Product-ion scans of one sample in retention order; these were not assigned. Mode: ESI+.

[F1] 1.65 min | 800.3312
{"x": [541.2072, 540.7117, 540.2115, 410.1545, 345.0774, 283.1042, 281.1000, 280.0970], "height": [8, 18, 26, 12, 11, 4, 5, 100]}

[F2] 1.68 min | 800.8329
{"x": [540.7126, 540.2129, 410.6581, 410.1552, 363.0876, 345.0750, 283.1067, 281.0984, 280.0973], "height": [18, 26, 6, 11, 5, 10, 8, 8, 100]}

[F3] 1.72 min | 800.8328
{"x": [541.2115, 540.7131, 540.2112, 410.1542, 363.0857, 345.0760, 283.1045, 281.0986, 280.0970], "height": [6, 12, 21, 8, 5, 11, 6, 6, 100]}

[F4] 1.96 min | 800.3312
{"x": [541.2139, 540.7131, 540.2121, 410.6562, 410.1542, 283.1061, 281.1002, 280.0972], "height": [7, 19, 25, 6, 11, 5, 7, 100]}

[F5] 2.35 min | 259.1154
{"x": [259.1152, 136.0753, 130.0642, 120.0809, 107.0495], "height": [100, 8, 5, 13, 8]}

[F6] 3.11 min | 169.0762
{"x": [169.0760, 115.0546], "height": [100, 17]}

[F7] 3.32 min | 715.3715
{"x": [524.2480, 523.2441, 506.2350, 505.2334, 332.1208, 331.1181, 314.1110, 313.1076, 296.0996, 295.0966, 267.1010, 249.0918, 84.9592], "height": [5, 19, 20, 71, 7, 43, 12, 91, 15, 100, 4, 5, 4]}

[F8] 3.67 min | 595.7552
{"x": [352.1342, 264.1023, 239.0802, 230.0739, 130.0649], "height": [81, 100, 100, 45, 24]}

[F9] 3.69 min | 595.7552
{"x": [352.1346, 264.1014, 239.0801, 230.0739, 158.0602, 130.0650], "height": [100, 91, 89, 71, 16, 21]}

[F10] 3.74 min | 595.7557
{"x": [352.1346, 264.1025, 245.1289, 239.0799, 230.0746], "height": [94, 99, 22, 100, 67]}

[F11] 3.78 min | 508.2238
{"x": [386.1613, 267.1103, 264.1018], "height": [5, 100, 37]}

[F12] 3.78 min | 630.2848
{"x": [386.6638, 386.1610, 265.1037, 264.1020, 245.1287], "height": [14, 30, 7, 100, 4]}

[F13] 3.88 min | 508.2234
{"x": [386.1609, 267.1104, 264.1021], "height": [5, 100, 43]}

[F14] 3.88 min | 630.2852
{"x": [386.6638, 386.1618, 265.1033, 264.1018, 245.1275], "height": [15, 28, 6, 100, 5]}

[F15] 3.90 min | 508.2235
{"x": [386.1597, 267.1098, 264.1016], "height": [5, 100, 44]}

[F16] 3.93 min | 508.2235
{"x": [267.1102, 264.1014], "height": [100, 41]}

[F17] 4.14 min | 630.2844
{"x": [388.1713, 386.6624, 386.1619, 265.1039, 264.1015, 245.1277], "height": [6, 15, 29, 6, 100, 5]}

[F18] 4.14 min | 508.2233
{"x": [267.1100, 264.1015], "height": [100, 35]}

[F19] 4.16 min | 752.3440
{"x": [508.7243, 508.2224, 386.6646, 386.1627, 265.1046, 264.1019], "height": [12, 15, 6, 12, 6, 100]}

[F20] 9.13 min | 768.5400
{"x": [398.2410, 394.2863, 393.2858, 377.2627, 376.2595], "height": [67, 9, 35, 20, 100]}

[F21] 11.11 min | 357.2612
{"x": [357.2612, 296.2955], "height": [100, 13]}

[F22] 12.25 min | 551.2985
{"x": [551.2975, 533.2868, 270.0867, 256.0710, 255.0634, 243.0630], "height": [100, 13, 10, 5, 12, 12]}

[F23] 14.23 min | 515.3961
{"x": [515.3940, 387.2415, 351.2585, 350.7585, 350.2568, 331.2142, 313.2711, 313.2058, 295.1936, 231.1427, 223.0480, 131.0008, 112.0278, 85.1006], "height": [35, 15, 9, 43, 100, 6, 4, 12, 15, 38, 21, 13, 33, 5]}

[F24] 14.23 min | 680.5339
{"x": [516.3970, 515.8958, 515.3942, 354.2692, 353.2654, 351.3007, 351.2602, 350.7591, 350.2573, 231.1423, 115.0863], "height": [6, 18, 28, 15, 100, 5, 6, 27, 63, 12, 12]}

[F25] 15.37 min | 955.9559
{"x": [639.3104, 638.3080, 637.3046, 582.2458, 581.2425], "height": [7, 35, 100, 10, 31]}

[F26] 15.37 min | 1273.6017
{"x": [1273.6021, 639.3115, 638.3087, 637.3054, 582.2457, 581.2427], "height": [39, 6, 33, 100, 4, 15]}

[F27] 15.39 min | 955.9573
{"x": [639.3113, 638.3094, 637.3055, 582.2468, 581.2428], "height": [7, 35, 100, 11, 38]}

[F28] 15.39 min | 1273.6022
{"x": [1273.6027, 639.3120, 638.3092, 637.3061, 582.2464, 581.2429], "height": [38, 7, 34, 100, 4, 15]}

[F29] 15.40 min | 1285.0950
{"x": [1285.0924, 1275.6091, 1274.6061, 1273.6019, 967.4495, 966.9453, 966.4404, 660.2893, 659.2874, 654.3337, 639.3123, 638.3085, 637.3050, 581.2430], "height": [18, 11, 27, 36, 6, 9, 8, 16, 48, 5, 9, 35, 100, 10]}

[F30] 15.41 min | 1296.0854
{"x": [1296.0880, 1294.1042, 1293.5983, 978.4400, 977.9376, 977.4362, 661.2949, 660.2922, 659.2885, 638.3105, 637.3065], "height": [22, 4, 6, 8, 14, 12, 7, 36, 100, 7, 16]}

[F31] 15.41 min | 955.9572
{"x": [639.3116, 638.3093, 637.3055, 582.2482, 581.2436], "height": [7, 33, 100, 8, 30]}

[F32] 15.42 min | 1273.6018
{"x": [1273.6040, 639.3125, 638.3098, 637.3063, 581.2443], "height": [50, 6, 34, 100, 15]}

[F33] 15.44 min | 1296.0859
{"x": [1296.0844, 1294.1062, 1293.6005, 1293.0983, 978.9407, 978.4368, 977.9366, 977.4341, 975.4587, 974.9545, 661.2943, 660.2905, 659.2876, 638.3095, 637.3062], "height": [36, 7, 9, 5, 5, 12, 21, 20, 6, 5, 6, 35, 100, 6, 13]}

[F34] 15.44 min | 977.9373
{"x": [977.9370, 975.9565, 975.4589, 974.9495, 661.2941, 660.2904, 659.2864, 654.3323, 638.3085, 637.3049], "height": [77, 4, 7, 7, 7, 34, 100, 4, 6, 13]}

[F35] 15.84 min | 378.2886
{"x": [378.2897, 342.3102, 341.3053, 341.2369, 323.2258, 267.2684, 131.0016, 112.0280, 95.0856, 85.1006], "height": [100, 12, 31, 26, 27, 23, 38, 13, 18, 11]}

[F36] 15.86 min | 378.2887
{"x": [378.2877, 342.3087, 341.3061, 341.2356, 323.2258, 267.2679, 131.0013, 112.0277], "height": [100, 12, 21, 15, 18, 19, 30, 17]}

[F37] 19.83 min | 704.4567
{"x": [704.4564, 563.5015], "height": [100, 7]}

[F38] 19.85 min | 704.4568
{"x": [704.4579, 563.5031], "height": [100, 6]}

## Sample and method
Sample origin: Burkholderia
MS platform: impact
Time: 48 h
Medium: LB
Extract: ethyl acetate
Dataset: Burkholderia trimethoprim LB
Accession: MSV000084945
